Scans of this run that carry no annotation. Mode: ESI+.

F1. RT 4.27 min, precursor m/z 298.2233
158.061	10
159.070	80
160.067	11
172.076	100
173.081	22
185.090	8
186.087	18
199.096	23
240.136	11
296.195	34

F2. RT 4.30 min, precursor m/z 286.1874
158.061	46
159.067	100
162.052	30
172.075	57
175.064	67
183.068	28
184.076	81
185.082	33
198.091	83
199.097	36

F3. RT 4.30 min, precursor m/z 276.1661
130.071	5
147.072	6
159.069	15
175.064	60
176.068	11
188.070	17
202.089	5
273.201	18
274.183	100
276.164	5

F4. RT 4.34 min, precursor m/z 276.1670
146.060	11
147.071	12
159.072	15
160.080	10
175.064	68
188.072	23
202.090	8
273.203	28
274.187	100
276.164	16

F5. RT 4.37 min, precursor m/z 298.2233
145.052	15
159.071	53
160.075	16
172.079	73
173.084	10
186.093	13
198.096	21
210.097	19
296.206	19
298.219	100

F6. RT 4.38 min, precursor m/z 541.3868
185.086	3
186.096	3
268.145	3
270.188	100
271.190	16
272.202	68
273.211	15
293.008	2
328.336	2
497.088	2

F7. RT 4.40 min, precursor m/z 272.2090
159.070	100
160.074	12
168.081	7
172.078	36
173.083	11
184.078	62
185.083	33
186.090	14
198.093	5
270.188	85

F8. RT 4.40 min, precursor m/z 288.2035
158.060	22
159.068	100
162.054	20
172.078	32
175.064	48
184.077	29
186.087	35
188.072	25
198.092	35
286.182	60

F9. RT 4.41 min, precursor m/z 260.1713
146.063	12
147.068	20
148.076	5
175.064	100
176.070	12
186.057	28
187.063	9
188.071	31
189.075	10
258.154	18

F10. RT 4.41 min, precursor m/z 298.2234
158.058	11
159.069	100
160.077	13
165.073	8
172.076	93
173.082	9
184.073	21
185.080	10
200.096	7
296.213	13

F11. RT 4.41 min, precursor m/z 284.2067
158.057	35
159.067	100
175.064	77
183.069	42
184.079	84
186.057	65
198.094	87
199.094	38
212.109	33
240.145	36

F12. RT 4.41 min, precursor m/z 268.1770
159.069	54
160.073	6
168.080	10
172.076	26
173.084	4
183.071	4
184.077	100
185.084	56
186.091	13
198.091	10

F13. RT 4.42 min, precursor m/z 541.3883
184.079	7
270.186	100
271.192	28
272.201	79
273.199	9
274.202	3
284.194	3
332.112	3
379.354	2
437.287	2

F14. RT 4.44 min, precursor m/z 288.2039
158.063	14
159.069	100
160.074	18
162.055	23
172.076	20
175.064	21
184.076	30
188.071	15
198.092	32
286.180	61

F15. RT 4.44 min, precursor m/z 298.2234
159.068	100
160.071	7
172.076	89
173.081	28
184.072	8
185.081	14
186.090	14
197.090	8
210.096	10
296.202	33

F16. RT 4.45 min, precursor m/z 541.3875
258.171	4
260.172	5
265.099	5
270.187	100
271.193	16
272.202	87
273.195	6
309.085	5
326.237	4
474.291	4

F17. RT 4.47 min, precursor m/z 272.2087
159.070	83
160.073	15
168.083	10
172.077	33
173.082	8
175.065	7
184.077	58
185.082	28
186.090	14
270.188	100

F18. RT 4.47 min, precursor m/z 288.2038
159.069	100
160.073	18
162.057	33
172.077	28
175.064	41
183.068	16
184.077	31
186.085	19
198.092	30
286.182	85

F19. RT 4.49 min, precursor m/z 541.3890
159.073	5
216.097	5
270.188	100
271.189	18
272.201	71
273.203	13
274.204	5
286.185	6
333.018	5
433.257	4

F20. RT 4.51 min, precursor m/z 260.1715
119.075	5
146.061	26
147.073	9
148.071	8
175.065	100
176.068	22
186.058	18
187.060	6
188.077	13
258.161	10

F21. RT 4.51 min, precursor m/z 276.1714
147.069	6
159.071	9
160.070	14
161.075	6
173.080	15
175.063	50
176.066	6
188.072	13
273.206	52
274.190	100

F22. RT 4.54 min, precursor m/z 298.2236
159.070	100
160.074	13
172.078	95
173.083	19
183.072	15
184.076	16
186.089	9
196.075	11
210.093	19
296.200	54

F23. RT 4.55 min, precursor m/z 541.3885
270.189	94
271.192	13
272.204	100
273.206	12

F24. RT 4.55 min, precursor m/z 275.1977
159.070	26
160.073	16
172.079	11
173.081	11
174.087	2
272.203	50
273.207	100

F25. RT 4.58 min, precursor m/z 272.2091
159.069	100
160.073	10
168.084	3
172.077	35
173.082	7
184.077	19
185.084	12
186.090	7
270.186	28

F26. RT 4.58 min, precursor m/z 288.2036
158.061	10
159.069	100
162.057	25
172.077	20
173.082	7
175.064	50
176.070	10
186.088	27
188.071	7
286.184	25

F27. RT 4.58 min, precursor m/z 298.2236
159.069	100
160.072	13
172.077	67
173.081	22
183.071	9
184.076	14
186.088	9
198.092	9
224.107	8
296.202	34

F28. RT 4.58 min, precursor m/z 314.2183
145.057	42
159.066	100
172.079	75
175.069	94
184.076	52
185.075	40
198.093	39
216.108	60
296.210	42
312.205	34

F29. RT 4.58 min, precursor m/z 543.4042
227.141	5
270.182	39
271.194	9
272.205	100
272.718	5
273.208	12
288.195	5
310.162	5
419.335	5
518.529	5

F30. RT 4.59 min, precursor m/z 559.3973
196.163	8
270.190	40
271.182	6
272.203	100
273.204	16
274.173	8
286.213	11
288.198	66
289.194	9
539.965	11

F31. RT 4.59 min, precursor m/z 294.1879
158.066	20
159.070	100
172.078	45
183.075	14
184.073	38
196.074	22
198.096	17
210.091	46
211.100	13
233.145	11

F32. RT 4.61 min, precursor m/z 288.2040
158.063	9
159.069	100
160.071	10
162.056	31
172.077	24
175.064	67
176.069	12
186.088	35
188.072	20
286.184	29

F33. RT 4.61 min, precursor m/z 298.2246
159.069	100
160.074	12
172.078	51
173.082	18
184.076	5
186.092	6
198.092	7
210.094	5
212.109	5
296.199	23

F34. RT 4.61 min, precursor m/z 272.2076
159.069	100
160.073	16
172.076	28
173.086	9
175.063	20
184.076	43
185.082	26
186.079	14
198.096	12
270.185	95

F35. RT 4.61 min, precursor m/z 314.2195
159.067	68
162.057	49
172.079	91
175.066	40
184.077	80
185.086	36
188.072	43
225.043	100
299.065	36
312.225	48

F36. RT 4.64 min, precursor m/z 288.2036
158.063	12
159.070	100
160.073	11
162.056	23
172.077	22
175.064	88
176.069	13
186.087	28
188.073	27
286.185	29

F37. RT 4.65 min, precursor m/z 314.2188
158.064	15
159.070	45
160.074	24
172.078	47
175.062	22
184.076	35
216.104	13
225.044	15
296.207	14
314.215	100

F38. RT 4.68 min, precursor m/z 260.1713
103.052	7
146.074	6
147.070	22
175.065	100
176.070	17
186.056	9
188.070	27
189.079	9
202.087	12
258.155	11

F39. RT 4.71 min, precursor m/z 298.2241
159.069	91
160.073	18
172.076	100
173.083	23
184.077	12
185.085	9
186.094	13
198.092	9
210.091	11
296.202	44

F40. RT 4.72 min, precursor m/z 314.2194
146.065	19
158.063	25
159.068	100
160.076	34
172.078	67
175.064	24
176.070	16
184.075	49
188.075	29
296.200	16

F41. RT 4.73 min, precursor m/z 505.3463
69.070	15
95.086	10
107.089	6
111.083	9
153.129	100
154.132	12
171.139	36
284.204	6
352.139	9
399.246	9

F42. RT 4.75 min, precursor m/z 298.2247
159.069	100
160.073	13
172.076	75
173.082	20
184.076	11
185.083	6
186.092	6
198.091	7
210.092	7
296.202	31

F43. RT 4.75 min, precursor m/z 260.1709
146.066	6
147.066	16
174.060	6
175.063	81
176.067	8
186.054	9
188.071	12
210.133	4
258.147	10
260.167	100

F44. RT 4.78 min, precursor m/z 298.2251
158.061	4
159.070	100
160.074	19
172.077	81
173.083	20
184.077	8
185.081	4
186.092	7
198.093	5
296.202	7

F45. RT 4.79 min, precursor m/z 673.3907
315.103	100
316.111	20
317.115	14
333.114	22
357.209	17
381.261	56
382.263	23
503.249	39
504.246	15
527.319	31

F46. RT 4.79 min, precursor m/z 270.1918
98.984	33
133.125	50
159.065	90
168.084	27
172.079	73
184.076	78
185.080	27
186.091	38
187.094	55
268.284	100

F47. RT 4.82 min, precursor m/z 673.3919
171.055	9
203.025	9
315.104	78
316.109	12
333.116	23
381.261	100
382.268	31
503.246	45
527.327	22
528.322	10

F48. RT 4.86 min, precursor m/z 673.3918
211.131	13
315.108	100
316.100	13
333.109	15
381.264	90
382.271	16
503.241	34
503.378	13
527.320	52
528.323	15

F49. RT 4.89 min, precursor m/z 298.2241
159.070	100
160.079	13
172.077	67
173.085	11
184.076	59
185.083	34
186.090	11
198.097	21
210.093	13
296.204	12

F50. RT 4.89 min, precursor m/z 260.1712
146.059	12
147.065	9
162.057	21
174.055	11
175.065	100
186.056	19
188.068	48
189.080	33
190.079	13
258.162	16

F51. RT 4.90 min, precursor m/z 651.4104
97.066	7
135.117	20
153.127	100
154.134	10
155.131	11
157.050	8
171.141	80
189.151	8
239.095	15
293.138	7

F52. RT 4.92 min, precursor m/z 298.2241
130.069	11
159.070	100
168.085	17
172.078	55
173.084	13
184.078	79
185.083	48
186.090	21
210.093	14
296.207	30

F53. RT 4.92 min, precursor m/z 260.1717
146.059	44
147.067	100
162.057	20
173.087	17
174.057	18
175.062	74
176.065	33
186.060	30
188.072	35
258.154	33

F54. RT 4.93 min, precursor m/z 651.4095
85.032	6
135.119	28
153.130	100
154.133	13
171.065	6
171.140	74
172.144	13
189.151	10
257.105	7
275.112	8

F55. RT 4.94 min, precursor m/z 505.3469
95.088	15
97.066	8
135.120	19
136.120	9
153.130	100
154.131	12
158.090	6
171.140	53
354.440	7
380.783	7

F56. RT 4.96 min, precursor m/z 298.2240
159.068	34
168.084	7
172.077	23
173.080	3
184.078	47
185.085	27
186.091	9
198.091	5
296.205	6
298.220	100

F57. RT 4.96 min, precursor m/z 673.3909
128.988	12
315.107	93
333.120	20
357.193	15
381.262	100
382.259	32
503.249	18
504.268	20
527.319	33
543.279	13

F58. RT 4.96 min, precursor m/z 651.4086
129.054	9
135.119	21
153.055	8
153.129	100
154.131	7
171.138	90
189.152	9
201.076	9
239.093	15
275.121	8

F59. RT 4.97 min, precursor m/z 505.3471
85.026	9
101.056	8
102.064	9
109.097	8
111.087	11
135.118	26
153.129	100
171.140	71
172.140	11
235.086	9

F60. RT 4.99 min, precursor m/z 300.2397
159.070	65
160.074	9
168.082	8
172.076	37
173.082	8
184.077	35
185.083	30
186.091	8
198.093	5
298.217	100

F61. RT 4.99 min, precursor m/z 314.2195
146.061	31
159.069	62
172.078	19
174.057	30
175.064	100
184.073	22
185.084	16
188.072	59
198.097	16
312.229	56

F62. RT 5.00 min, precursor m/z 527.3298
144.997	17
211.132	69
258.140	15
270.177	21
285.183	16
357.187	100
359.207	16
381.264	75
382.266	45
525.358	16

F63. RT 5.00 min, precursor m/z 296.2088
158.064	6
159.069	58
160.076	4
168.080	9
172.076	31
173.081	5
184.076	100
185.084	54
186.088	10
198.092	11

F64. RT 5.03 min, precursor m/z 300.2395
159.070	53
160.073	7
168.086	5
172.079	26
173.083	8
184.077	31
185.083	21
186.090	13
198.092	6
298.219	100

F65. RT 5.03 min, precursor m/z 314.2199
146.062	29
147.069	11
159.069	57
172.077	39
174.058	19
175.063	83
186.087	14
188.071	61
189.077	24
312.233	100

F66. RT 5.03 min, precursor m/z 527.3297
169.044	8
187.066	13
211.129	39
212.135	10
267.742	8
357.191	41
358.187	15
380.225	9
381.259	100
382.258	9

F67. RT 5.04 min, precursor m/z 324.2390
159.065	20
171.055	17
172.080	74
173.078	75
182.098	20
183.071	20
184.076	100
186.093	17
198.094	32
199.156	22

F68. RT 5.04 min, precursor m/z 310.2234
159.069	96
160.081	17
172.075	100
174.061	14
175.072	19
184.077	20
186.087	19
189.078	15
212.102	19
226.124	12

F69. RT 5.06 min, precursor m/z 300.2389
159.071	56
160.074	12
168.083	11
172.077	33
184.077	45
185.085	36
186.090	12
187.094	5
198.093	6
298.218	100

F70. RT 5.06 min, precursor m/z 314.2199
146.060	13
159.070	53
172.076	29
173.080	9
174.059	13
175.063	37
176.070	10
186.085	11
188.072	28
312.233	100

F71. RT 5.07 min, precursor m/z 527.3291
169.047	26
170.048	10
211.132	48
212.137	14
253.137	10
299.226	10
300.231	10
357.189	100
381.259	79
382.265	17

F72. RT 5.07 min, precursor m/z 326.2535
159.074	18
168.076	11
172.075	100
184.076	26
185.075	19
188.072	8
198.091	34
199.103	19
210.096	16
324.236	96

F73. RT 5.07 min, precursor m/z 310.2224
159.069	100
160.076	21
172.077	96
173.087	18
175.061	24
184.076	27
185.084	30
188.071	20
210.094	18
310.220	83

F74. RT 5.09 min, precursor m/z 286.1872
146.063	10
174.061	10
175.064	54
176.068	5
186.056	100
187.062	8
188.070	23
189.081	14
200.075	7
201.077	6

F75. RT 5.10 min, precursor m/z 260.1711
92.047	7
133.052	7
147.066	13
161.045	8
175.064	100
176.064	7
177.067	11
186.053	8
188.070	36
258.148	8

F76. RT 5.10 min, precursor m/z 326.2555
159.066	21
160.076	19
172.078	77
184.080	21
185.084	11
186.094	11
198.090	39
199.096	13
226.124	12
324.233	100

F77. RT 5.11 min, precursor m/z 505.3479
83.090	3
93.071	5
97.066	6
101.063	5
107.085	8
135.118	19
153.128	100
154.133	10
171.139	30
172.151	5

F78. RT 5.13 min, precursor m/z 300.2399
159.070	69
160.073	9
168.082	5
172.077	33
173.081	6
184.077	40
185.083	23
186.091	13
198.094	3
298.219	100

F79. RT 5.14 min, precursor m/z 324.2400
159.067	52
160.078	14
172.077	100
184.078	55
185.083	44
186.087	13
198.095	23
199.097	26
210.090	15
225.119	12

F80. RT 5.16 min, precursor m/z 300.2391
159.070	100
160.079	11
172.077	71
173.081	15
184.076	36
185.084	21
186.090	16
198.094	6
214.123	7
298.217	83

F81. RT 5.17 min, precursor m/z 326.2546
159.070	17
160.076	6
172.076	35
173.084	9
184.081	6
185.085	11
198.093	15
199.097	6
324.233	39
326.250	100

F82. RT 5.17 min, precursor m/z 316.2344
146.063	7
158.063	5
159.069	40
162.055	12
172.077	5
175.065	20
176.066	7
188.072	5
314.212	52
316.230	100

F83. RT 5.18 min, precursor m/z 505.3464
83.087	5
107.085	3
111.089	5
115.079	3
135.118	29
153.128	100
154.131	10
171.141	34
172.143	3
189.157	3

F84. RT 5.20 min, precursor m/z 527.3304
211.132	80
242.159	7
245.024	7
270.188	7
329.145	9
357.187	62
358.188	26
381.262	100
382.258	20
411.203	15

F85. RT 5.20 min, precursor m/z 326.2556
159.068	47
160.078	17
172.076	100
173.084	21
184.079	32
185.088	13
186.094	21
198.092	33
199.105	15
324.232	95

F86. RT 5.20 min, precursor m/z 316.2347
147.064	15
158.063	21
159.069	72
172.079	27
174.056	18
175.065	33
176.070	17
186.089	29
188.067	23
314.212	100

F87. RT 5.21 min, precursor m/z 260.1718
115.061	14
128.056	21
133.045	23
146.059	67
147.072	35
162.041	29
175.061	100
188.071	46
197.066	26
258.147	17

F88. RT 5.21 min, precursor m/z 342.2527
95.049	11
159.067	100
160.071	19
162.054	20
172.077	39
173.095	12
198.088	13
210.097	11
225.109	12
340.224	16

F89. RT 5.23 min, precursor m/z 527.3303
187.059	8
211.131	47
227.102	6
266.939	6
357.189	85
358.189	10
359.206	8
381.257	100
382.276	13
415.233	7

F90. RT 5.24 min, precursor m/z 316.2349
146.061	10
159.070	100
160.074	12
162.056	50
172.076	30
173.082	20
175.062	69
186.089	30
188.072	26
314.214	63

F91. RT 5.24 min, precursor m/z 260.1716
119.074	15
130.069	18
146.061	13
147.068	42
172.077	12
175.063	100
176.076	12
188.074	39
232.163	16
258.142	16

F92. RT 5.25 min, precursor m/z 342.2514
158.069	83
159.068	76
160.075	57
162.057	66
172.079	60
184.078	71
186.092	90
188.071	57
245.139	53
340.226	100

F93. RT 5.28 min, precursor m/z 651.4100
85.032	11
135.118	10
147.062	14
153.129	100
154.179	9
171.140	40
172.149	29
271.152	12
324.231	10
326.260	12

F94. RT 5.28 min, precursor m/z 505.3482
95.088	4
97.066	6
109.105	3
111.114	5
135.117	26
136.121	5
153.128	100
154.132	11
171.139	53
172.141	5

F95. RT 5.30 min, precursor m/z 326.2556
159.070	47
160.073	16
172.076	100
173.082	29
183.071	8
184.076	16
185.086	19
186.091	10
198.092	33
324.233	80

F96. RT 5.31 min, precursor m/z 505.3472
93.073	3
97.068	3
107.087	3
111.112	7
135.119	39
136.120	5
153.129	100
154.130	17
163.146	4
171.139	53

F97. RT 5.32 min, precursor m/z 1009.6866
111.045	8
135.118	8
153.130	51
171.141	100
189.149	56
190.161	8
257.101	9
293.125	19
341.274	23
359.277	27

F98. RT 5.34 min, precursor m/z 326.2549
154.061	15
159.064	21
160.064	13
172.078	100
173.084	26
175.062	26
187.094	13
198.089	46
199.100	14
324.230	71

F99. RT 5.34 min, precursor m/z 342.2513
158.049	23
159.068	100
172.078	86
175.064	23
177.041	23
184.072	22
196.003	27
200.111	23
324.233	55
340.233	34

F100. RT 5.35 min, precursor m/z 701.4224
153.121	17
168.042	18
211.137	40
315.113	76
357.194	23
409.292	100
410.295	24
503.244	20
531.273	21
555.350	75

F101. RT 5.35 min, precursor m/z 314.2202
146.069	36
172.078	23
174.056	23
175.064	100
176.059	26
186.057	80
188.072	60
210.151	22
296.323	43
312.225	66

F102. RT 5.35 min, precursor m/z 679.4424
97.104	17
125.102	17
153.059	21
153.129	64
154.133	27
163.148	54
171.141	43
181.160	100
199.168	72
239.093	29

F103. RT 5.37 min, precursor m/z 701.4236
211.123	16
315.105	100
316.108	20
333.110	26
357.216	20
409.296	63
410.294	22
503.248	52
531.279	32
555.340	82

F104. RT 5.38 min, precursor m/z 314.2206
147.062	25
157.058	24
172.082	27
175.062	82
186.058	71
188.074	100
198.087	50
201.080	23
202.081	42
312.222	48

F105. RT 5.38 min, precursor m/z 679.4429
85.032	19
135.118	32
153.128	100
163.150	47
164.151	24
171.139	96
181.161	89
182.164	17
199.171	93
239.092	36

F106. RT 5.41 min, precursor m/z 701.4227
211.132	30
239.167	11
315.109	58
333.125	22
409.294	100
410.304	25
411.294	10
503.244	19
504.246	10
555.345	28

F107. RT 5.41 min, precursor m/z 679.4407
129.057	10
135.121	10
153.129	74
154.133	12
163.151	33
171.139	71
181.159	100
199.170	79
239.091	25
293.124	14

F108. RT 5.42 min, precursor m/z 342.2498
102.097	40
158.066	31
159.067	100
172.078	47
175.066	31
198.093	36
200.108	29
244.137	31
249.117	34
324.239	82

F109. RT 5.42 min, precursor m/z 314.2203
146.065	56
159.074	22
175.063	100
188.065	98
189.079	47
200.075	26
224.097	22
296.312	25
304.142	23
312.192	39

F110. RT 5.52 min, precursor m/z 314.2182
146.062	20
147.070	12
175.062	59
186.057	67
188.077	24
200.074	13
214.088	11
247.130	11
296.342	17
314.215	100

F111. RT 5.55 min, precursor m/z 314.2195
146.067	34
157.074	23
168.084	22
172.082	24
175.062	100
186.055	70
187.060	24
188.071	39
192.070	21
213.091	24

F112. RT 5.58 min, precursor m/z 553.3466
169.046	8
186.197	5
211.130	29
339.158	6
357.192	53
358.192	15
407.278	57
408.279	20
409.291	11
553.339	100

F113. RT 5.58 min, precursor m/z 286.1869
146.054	12
147.077	10
160.067	20
172.068	10
174.061	25
175.061	54
186.057	100
188.069	33
197.084	12
260.155	11

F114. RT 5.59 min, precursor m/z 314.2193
144.063	32
175.062	100
176.068	29
186.053	28
188.063	34
189.075	30
200.066	40
203.052	31
214.088	33
312.209	38

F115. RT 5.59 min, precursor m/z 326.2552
104.051	11
159.066	17
160.075	11
172.077	19
177.067	11
184.075	18
185.082	20
190.035	10
253.147	10
326.251	100

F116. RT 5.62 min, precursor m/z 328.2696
159.072	23
168.076	13
172.074	20
174.128	15
184.080	48
185.086	29
186.084	14
198.093	13
241.075	15
326.252	100

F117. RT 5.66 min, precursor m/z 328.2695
146.036	10
159.073	13
173.079	16
175.063	10
184.075	44
185.085	28
186.091	19
202.100	14
273.140	11
326.247	100

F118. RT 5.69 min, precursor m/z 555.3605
211.131	25
239.165	29
240.176	11
286.175	11
298.213	11
357.187	50
358.196	16
385.218	14
409.288	100
410.300	18

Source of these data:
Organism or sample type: Pseudomonas aeruginosa
Instrument: microTOF LC
Study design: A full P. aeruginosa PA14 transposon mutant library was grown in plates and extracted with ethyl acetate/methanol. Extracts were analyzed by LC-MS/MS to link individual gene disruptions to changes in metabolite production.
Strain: PA14
Extract: ethyl acetate/methanol
Genotype: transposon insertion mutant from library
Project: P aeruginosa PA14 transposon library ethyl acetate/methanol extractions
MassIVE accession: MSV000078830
